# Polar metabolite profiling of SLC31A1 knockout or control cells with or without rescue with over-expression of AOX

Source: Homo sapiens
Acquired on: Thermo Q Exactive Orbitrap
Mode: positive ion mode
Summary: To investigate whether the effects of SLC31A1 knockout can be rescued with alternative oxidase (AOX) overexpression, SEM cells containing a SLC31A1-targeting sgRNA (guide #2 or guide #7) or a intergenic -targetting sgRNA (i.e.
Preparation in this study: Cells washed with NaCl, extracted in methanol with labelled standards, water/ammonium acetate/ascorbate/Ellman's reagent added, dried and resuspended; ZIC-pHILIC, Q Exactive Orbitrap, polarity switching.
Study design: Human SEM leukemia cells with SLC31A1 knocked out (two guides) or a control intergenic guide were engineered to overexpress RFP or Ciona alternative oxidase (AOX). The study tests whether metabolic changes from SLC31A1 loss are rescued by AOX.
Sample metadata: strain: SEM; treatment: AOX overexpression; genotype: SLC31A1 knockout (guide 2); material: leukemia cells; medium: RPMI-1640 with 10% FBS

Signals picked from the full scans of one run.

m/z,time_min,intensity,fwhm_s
240.098,7.99,6.3e4,15
336.072,8.02,2.1e5,19
214.032,8.02,1.9e5,25
185.044,8.02,1.7e5,30
167.034,8.02,1.7e5,34
482.094,8.02,1.6e5,10
233.066,8.02,1.2e5,36
245.113,8.02,1.1e5,39
407.128,8.02,8.8e4,45
359.071,8.02,8.5e4,6
279.090,8.02,8.5e4,27
365.106,8.02,8.5e4,19
399.087,8.02,8.3e4,22
181.061,8.02,8.1e4,43
392.117,8.04,4.1e5,39
291.051,8.04,2.1e5,13
334.112,8.04,1.2e5,61
194.085,8.04,1.2e5,57
582.126,8.04,1.1e5,19
158.045,8.04,1.1e5,28
513.145,8.04,8.0e4,27
210.061,8.07,4.1e5,24
239.066,8.07,4.0e5,52
164.055,8.07,3.0e5,63
315.080,8.07,2.8e5,19
304.065,8.07,2.7e5,19
142.050,8.07,2.7e5,39
218.066,8.07,2.5e5,28
357.139,8.07,2.4e5,52
403.096,8.07,1.6e5,52
333.080,8.07,1.4e5,19
308.078,8.07,1.4e5,12
602.155,8.07,1.3e5,24
146.045,8.07,1.2e5,37
147.029,8.07,1.2e5,12
352.123,8.07,9.5e4,69
313.033,8.07,8.7e4,16
572.143,8.07,8.6e4,10
264.088,8.07,8.3e4,19
192.069,8.07,7.5e4,19
